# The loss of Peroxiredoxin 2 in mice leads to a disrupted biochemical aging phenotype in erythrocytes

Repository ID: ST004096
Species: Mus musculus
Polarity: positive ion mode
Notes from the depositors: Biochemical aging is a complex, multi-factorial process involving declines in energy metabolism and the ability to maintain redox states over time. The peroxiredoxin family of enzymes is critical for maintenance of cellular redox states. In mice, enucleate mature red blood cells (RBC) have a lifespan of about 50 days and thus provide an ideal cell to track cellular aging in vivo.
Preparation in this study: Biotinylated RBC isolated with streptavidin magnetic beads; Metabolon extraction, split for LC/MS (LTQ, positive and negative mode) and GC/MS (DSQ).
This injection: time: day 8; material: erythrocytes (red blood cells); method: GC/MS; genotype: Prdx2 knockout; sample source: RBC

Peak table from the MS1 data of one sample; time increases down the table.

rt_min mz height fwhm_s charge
15.41 71.2 7.4e4 3 -
15.41 131.2 6.5e4 1 -
15.41 103.1 6.3e4 2 -
15.42 357.1 8.2e4 2 -
15.42 197.3 7.4e4 2 -
15.42 176.4 6.4e4 3 -
15.42 77.0 6.0e4 4 -
15.43 119.0 1.4e5 2 -
15.43 284.1 9.3e4 2 -
15.43 295.1 8.4e4 5 -
15.43 204.4 1.0e5 4 -
15.43 163.0 7.2e4 3 -
15.43 197.0 1.1e5 1 -
15.43 67.1 6.4e4 1 -
15.44 218.6 6.2e4 1 -
15.44 340.3 1.2e5 2 -
15.44 210.1 8.5e4 8 -
15.44 148.8 7.2e4 2 -
15.45 134.1 8.4e4 4 -
15.45 77.1 6.9e4 3 -
15.45 431.3 6.2e4 5 -
15.45 268.1 9.9e4 2 -
15.45 414.8 6.2e4 1 -
15.45 238.9 9.1e4 3 -
15.45 223.2 6.4e4 1 -
15.46 103.1 7.8e4 1 -
15.46 489.3 6.7e4 1 -
15.46 190.1 9.2e4 4 -
15.46 222.1 6.8e4 3 -
15.46 211.2 5.9e4 2 -
15.47 339.4 9.4e4 1 -
15.47 204.1 8.9e4 2 -
15.47 223.0 5.9e4 1 -
15.47 280.5 1.3e5 2 -
15.47 98.1 6.7e4 2 -
15.48 115.1 1.0e5 2 -
15.48 55.1 8.8e4 2 -
15.49 205.1 1.8e5 15 -
15.49 280.0 1.4e5 5 -
15.49 417.1 6.5e4 1 -
15.49 339.0 7.2e4 5 -
15.50 132.6 1.2e5 2 -
15.50 197.2 1.1e5 4 -
15.50 97.0 9.3e4 1 -
15.50 399.1 1.1e5 1 -
15.50 401.0 1.1e5 2 -
15.50 189.2 8.2e4 2 -
15.50 57.2 5.9e4 2 -
15.50 103.0 7.8e4 4 -
15.50 178.0 6.2e4 3 -
15.51 177.2 1.3e5 5 -
15.51 280.4 2.3e5 4 -
15.51 203.7 9.0e4 2 -
15.52 149.1 9.6e4 5 -
15.52 131.1 9.4e4 6 -
15.52 279.5 9.0e4 3 -
15.52 70.9 5.9e4 2 -
15.52 120.8 5.9e4 2 -
15.52 204.7 1.2e5 4 -
15.52 293.2 7.0e4 2 -
15.52 415.3 1.1e5 3 -
15.52 132.1 7.8e4 1 -
15.53 117.1 7.7e4 7 -
15.53 203.1 5.9e4 1 -
15.54 329.0 7.9e4 1 -
15.55 357.2 7.6e4 4 -
15.55 96.7 9.9e4 4 -
15.55 179.1 8.7e4 6 -
15.55 163.1 7.2e4 6 -
15.55 356.2 1.2e5 8 -
15.55 415.1 1.0e5 8 -
15.55 416.1 6.2e4 3 -
15.56 180.3 5.9e4 2 -
15.56 280.0 1.2e5 2 -
15.56 354.5 7.6e4 4 -
15.56 87.1 6.8e4 1 -
15.56 313.1 6.0e4 1 -
15.57 430.2 1.0e5 3 -
15.57 132.6 9.4e4 2 -
15.57 89.1 6.0e4 1 -
15.57 239.1 7.9e4 2 -
15.57 253.2 7.1e4 2 -
15.57 149.2 1.2e5 2 -
15.57 71.4 6.1e4 3 -
15.58 117.2 7.3e4 2 -
15.58 237.4 6.3e4 1 -
15.58 177.0 1.1e5 7 -
15.58 85.1 6.1e4 1 -
15.59 294.9 9.9e4 1 1
15.60 203.9 8.4e4 2 -
15.60 134.7 7.7e4 2 -
15.60 219.2 7.3e4 1 -
15.60 129.0 6.4e4 2 -
15.60 97.2 6.6e4 1 -
15.60 149.1 1.2e5 4 -
15.60 357.1 7.7e4 2 -
15.60 222.1 6.3e4 2 -
15.60 327.8 6.0e4 3 -
15.61 132.4 1.1e5 1 -
15.61 356.2 9.9e4 3 -
15.61 269.1 9.7e4 6 -
15.61 71.7 6.5e4 2 -
15.62 339.8 1.0e5 3 -
15.62 416.1 8.6e4 1 -
15.62 204.3 1.2e5 7 -
15.62 401.1 1.2e5 1 1
15.62 278.7 1.1e5 2 -
15.62 203.5 8.5e4 2 -
15.62 266.0 8.9e4 4 -
15.62 194.9 7.1e4 3 -
15.63 115.0 6.7e4 7 -
15.64 325.0 2.1e5 12 -
15.64 205.5 2.0e5 4 -
15.64 162.9 9.1e4 3 -
15.64 96.8 7.5e4 3 -
15.64 339.2 6.5e4 2 -
15.64 355.1 2.4e5 5 -
15.64 189.1 1.1e5 2 -
15.64 145.4 6.2e4 2 -
15.65 95.5 8.5e4 2 -
15.65 403.2 6.2e4 1 -
15.65 324.4 8.8e4 2 -
15.65 203.9 7.1e4 1 -
15.65 87.0 5.9e4 5 -
15.65 430.2 9.4e4 4 -
15.65 327.7 7.0e4 2 -
15.66 326.1 1.7e5 2 -
15.66 51.0 6.7e4 1 -
15.66 197.2 1.2e5 3 -
15.66 219.1 9.5e4 2 -
15.67 343.0 1.8e5 3 -
15.67 66.2 5.9e4 5 -
15.67 431.1 9.3e4 1 1
15.67 329.0 6.6e4 3 -
15.67 144.8 6.5e4 3 -
15.67 280.1 1.1e5 5 -
15.67 293.1 7.9e4 3 -
15.67 284.1 6.0e4 1 -
15.68 203.4 7.2e4 1 -
15.68 119.9 6.9e4 1 -
15.68 194.9 6.0e4 2 -
15.69 204.5 1.6e5 3 -
15.69 119.0 1.1e5 5 -
15.69 266.2 1.0e5 1 -
15.69 399.0 9.6e4 2 -
15.69 279.1 9.5e4 4 -
15.69 248.6 8.1e4 3 -
15.69 356.1 8.9e4 3 -
15.69 71.3 7.7e4 5 -
15.69 251.1 1.1e5 1 -
15.69 134.1 8.6e4 5 -
15.70 427.6 6.2e4 2 -
15.70 77.1 8.1e4 1 -
15.70 323.1 6.5e4 1 -
15.71 203.9 1.0e5 3 -
15.71 97.0 8.3e4 1 -
15.71 280.3 1.7e5 2 -
15.71 415.4 1.2e5 2 -
15.71 78.2 6.4e4 1 -
15.72 176.6 7.9e4 2 -
15.72 146.2 1.5e5 4 -
15.72 326.5 1.2e5 2 -
15.72 179.2 7.7e4 1 -
15.73 268.5 7.0e4 2 -
15.73 250.4 6.1e4 2 -
15.73 401.1 1.0e5 4 -
15.73 294.6 5.9e4 3 -
15.74 267.8 9.2e4 2 -
15.74 91.3 8.6e4 1 -
15.74 118.1 6.7e4 2 -
15.74 253.1 1.1e5 2 -
15.74 266.1 6.8e4 2 -
15.74 220.1 6.3e4 4 -
15.74 165.1 6.0e4 2 -
15.75 415.1 1.3e5 7 -
15.75 97.0 7.5e4 5 -
15.75 205.4 1.9e5 4 -
15.75 149.3 7.6e4 1 -
15.76 204.2 1.2e5 1 -
15.76 146.4 9.3e4 2 -
15.76 121.1 6.6e4 2 -
15.76 177.0 1.6e5 9 -
15.77 163.0 8.4e4 4 -
15.77 194.0 1.1e5 1 -
15.77 177.2 9.3e4 2 -
15.77 132.2 9.3e4 3 -
15.77 277.6 6.1e4 1 -
15.77 118.5 6.0e4 3 -
15.77 89.1 5.9e4 5 -
15.77 132.7 1.8e5 5 -
15.77 280.1 1.6e5 2 -
15.77 266.4 1.3e5 2 -
15.77 147.8 1.1e5 1 -
15.77 284.2 6.2e4 4 -
15.78 268.4 1.0e5 2 -
15.78 354.8 1.2e5 2 -
15.78 195.1 9.6e4 1 -
15.78 355.5 7.7e4 1 -
15.78 134.2 7.5e4 5 -
15.79 71.3 6.0e4 3 -
15.79 176.5 8.0e4 2 -
15.79 268.1 7.6e4 7 -
15.81 222.3 8.2e4 2 -
15.81 89.0 8.0e4 1 -
15.81 135.1 1.9e5 9 -
15.81 280.2 1.1e5 2 -
15.82 103.0 6.8e4 9 -
15.82 76.2 5.9e4 2 -
15.82 279.8 1.2e5 2 -
15.82 328.1 9.1e4 3 -
15.82 165.1 7.0e4 2 -
15.82 203.1 6.5e4 4 -
15.82 489.3 6.5e4 2 1
15.83 117.1 1.1e5 1 -
15.83 264.4 8.0e4 2 -
15.83 503.1 7.6e4 2 1
15.83 416.1 6.9e4 6 -
15.83 402.0 6.1e4 1 -
15.83 340.1 1.5e5 5 -
15.83 115.1 7.3e4 7 -
15.84 204.2 1.1e5 2 -
15.84 190.2 9.0e4 4 -
15.85 205.6 2.2e5 3 -
15.85 269.1 7.2e4 4 -
15.85 117.1 6.9e4 2 -
15.85 96.6 6.4e4 2 -
15.85 358.1 6.1e4 1 1
15.86 399.1 6.6e4 6 -
15.86 430.1 1.1e5 4 -
15.86 238.7 7.0e4 2 -
15.86 178.1 6.6e4 3 -
15.87 324.6 8.0e4 2 -
15.87 417.1 6.4e4 3 -
15.87 251.1 1.4e5 1 -
15.87 279.5 9.9e4 2 -
15.87 295.2 6.8e4 4 -
15.87 203.5 6.1e4 2 -
15.87 131.1 6.3e4 8 -
15.87 161.0 6.2e4 2 -
15.88 265.1 2.0e5 13 -
15.88 146.3 1.6e5 5 -
15.88 105.0 7.2e4 4 -
15.88 189.2 6.9e4 5 -
15.88 339.6 6.5e4 3 -
15.88 284.1 6.4e4 1 -
15.88 387.2 6.1e4 1 -
15.88 162.8 9.9e4 2 -
15.89 249.1 1.3e5 1 -
15.89 145.9 6.5e4 2 -
15.89 311.5 1.1e5 1 -
15.89 219.2 8.8e4 2 -
15.89 69.1 6.1e4 3 -
15.90 78.1 6.4e4 2 -
15.90 204.4 6.6e4 3 -
15.91 179.1 1.2e5 2 -
15.91 134.5 8.7e4 2 -
15.91 163.1 8.1e4 5 1
15.91 295.1 7.5e4 2 -
15.91 147.9 1.5e5 2 -
15.91 326.0 1.3e5 8 -
15.91 118.2 8.9e4 2 -
15.91 313.2 8.5e4 2 -
15.91 279.0 8.3e4 2 -
15.91 254.2 6.6e4 2 -
15.91 239.1 6.4e4 11 -
15.92 315.1 6.8e4 1 -
15.92 353.1 6.4e4 2 -
15.92 340.1 1.3e5 4 -
15.92 312.1 9.7e4 3 -
15.92 89.0 7.1e4 2 -
15.92 103.3 6.3e4 4 -
15.92 134.0 9.6e4 1 -
15.92 129.1 7.6e4 4 -
15.92 81.1 6.5e4 3 -
15.93 145.5 8.1e4 2 -
15.93 312.4 1.3e5 3 -
15.93 327.9 8.5e4 4 -
15.93 149.3 8.1e4 2 -
15.93 195.1 7.9e4 4 -
15.93 132.3 7.3e4 6 -
15.93 161.2 6.1e4 2 -
15.94 343.9 9.9e4 2 -
15.94 282.8 1.5e5 2 -
15.94 249.1 1.6e5 4 -
15.94 95.1 9.7e4 2 -
15.94 324.6 8.3e4 2 -
15.94 430.5 8.0e4 3 -
15.94 431.2 7.5e4 4 -
15.94 69.1 7.4e4 3 -
15.95 204.8 1.5e5 4 -
15.95 310.2 8.1e4 3 -
15.95 91.1 6.0e4 1 -
15.95 57.1 1.1e5 2 -
15.96 119.0 1.2e5 3 -
15.96 121.1 7.0e4 3 -
15.96 428.2 7.0e4 3 -
15.96 190.6 1.3e5 1 -
15.96 177.1 1.3e5 6 -
15.96 102.9 8.6e4 5 -
15.96 67.3 6.2e4 2 -
15.97 324.1 6.6e4 4 -
15.97 399.7 5.9e4 2 -
15.97 196.8 9.5e4 2 -
15.97 77.0 8.3e4 6 -
15.98 71.2 6.8e4 7 -
15.98 250.9 8.6e4 3 -
15.98 189.2 7.7e4 2 -
15.98 203.8 7.3e4 1 -
15.99 117.1 8.8e4 4 -
15.99 293.4 6.3e4 2 -
15.99 178.3 5.9e4 1 -
15.99 197.2 1.0e5 2 -
15.99 295.1 7.1e4 3 -
15.99 97.2 6.3e4 1 -
15.99 176.4 8.5e4 2 -
15.99 96.9 8.0e4 4 -
15.99 145.2 7.7e4 3 -
16.00 297.3 1.1e5 2 -
16.00 55.1 1.0e5 7 -
16.00 115.0 7.8e4 3 -
16.00 382.8 6.1e4 1 1
16.00 87.1 5.9e4 6 -
16.01 146.2 1.5e5 5 -
16.01 95.5 1.4e5 2 -
16.01 135.1 1.3e5 8 -
16.01 163.3 8.2e4 1 -
16.01 190.6 2.1e5 2 -
16.01 279.3 1.0e5 2 -
16.01 268.1 9.7e4 1 -
16.02 266.1 1.0e5 3 -
16.02 399.3 7.8e4 1 -
16.02 309.3 6.3e4 1 -
16.02 354.8 1.6e5 3 -
16.02 326.1 1.4e5 2 -
16.02 89.1 7.8e4 1 -
16.02 239.1 6.8e4 3 -
16.02 264.3 6.0e4 1 -
16.03 72.0 1.4e5 3 -
16.03 431.0 9.1e4 1 -
16.03 402.0 6.1e4 2 -
16.03 178.0 6.1e4 3 -
16.03 429.9 9.9e4 1 -
16.04 284.1 8.0e4 3 -
16.04 252.9 6.8e4 3 -
16.04 344.1 9.2e4 1 -
16.04 218.8 6.2e4 2 -
16.04 204.9 2.3e5 4 -
16.04 144.9 6.3e4 4 -
16.05 209.8 6.2e4 2 -
16.05 280.2 1.9e5 2 -
16.06 299.0 7.4e4 1 -
16.06 81.2 6.0e4 2 -
16.06 205.3 1.9e5 7 -
16.06 250.1 5.9e4 3 -
16.07 189.9 6.4e4 1 -
16.07 130.5 6.1e4 2 -
16.07 176.7 1.0e5 1 -
16.07 210.1 9.3e4 2 -
16.07 219.2 8.2e4 4 -
16.07 205.8 2.1e5 2 -
16.07 279.7 7.6e4 1 -
16.08 328.1 8.5e4 7 -
16.08 131.0 8.6e4 3 -
16.09 430.3 1.2e5 8 -
16.09 135.1 1.3e5 7 -
16.09 149.1 1.2e5 7 -
16.10 146.5 1.8e5 2 -
16.10 280.3 1.3e5 1 -
16.10 180.3 6.3e4 2 -
16.10 121.1 6.6e4 3 -
16.10 204.1 6.5e4 5 -
16.10 134.0 1.0e5 3 -
16.11 203.1 7.3e4 7 -
16.11 78.1 6.2e4 5 -
16.11 220.1 6.1e4 3 -
16.11 179.1 7.3e4 3 -
16.11 130.9 7.3e4 2 -
16.11 223.1 7.2e4 2 -
16.11 427.9 6.5e4 3 -
16.12 59.1 1.3e5 5 -
16.12 189.9 6.4e4 2 -
16.12 429.9 9.7e4 4 -
16.12 344.1 6.0e4 5 -
16.12 401.1 8.3e4 4 -
16.12 313.1 7.3e4 2 -
16.13 146.2 9.6e4 2 -
16.13 145.2 7.5e4 4 -
16.13 343.1 1.7e5 15 -
16.13 239.0 8.4e4 1 -
16.13 129.3 6.7e4 2 -
16.14 253.0 9.5e4 10 -
16.14 339.2 8.6e4 3 -
16.14 269.1 8.1e4 3 -
16.14 400.2 6.7e4 1 -
16.14 218.9 9.2e4 1 -
16.14 132.2 7.2e4 3 -
16.14 145.8 6.3e4 1 -
16.15 205.3 1.9e5 3 -
16.15 190.3 1.1e5 3 -
16.15 431.2 8.5e4 5 -
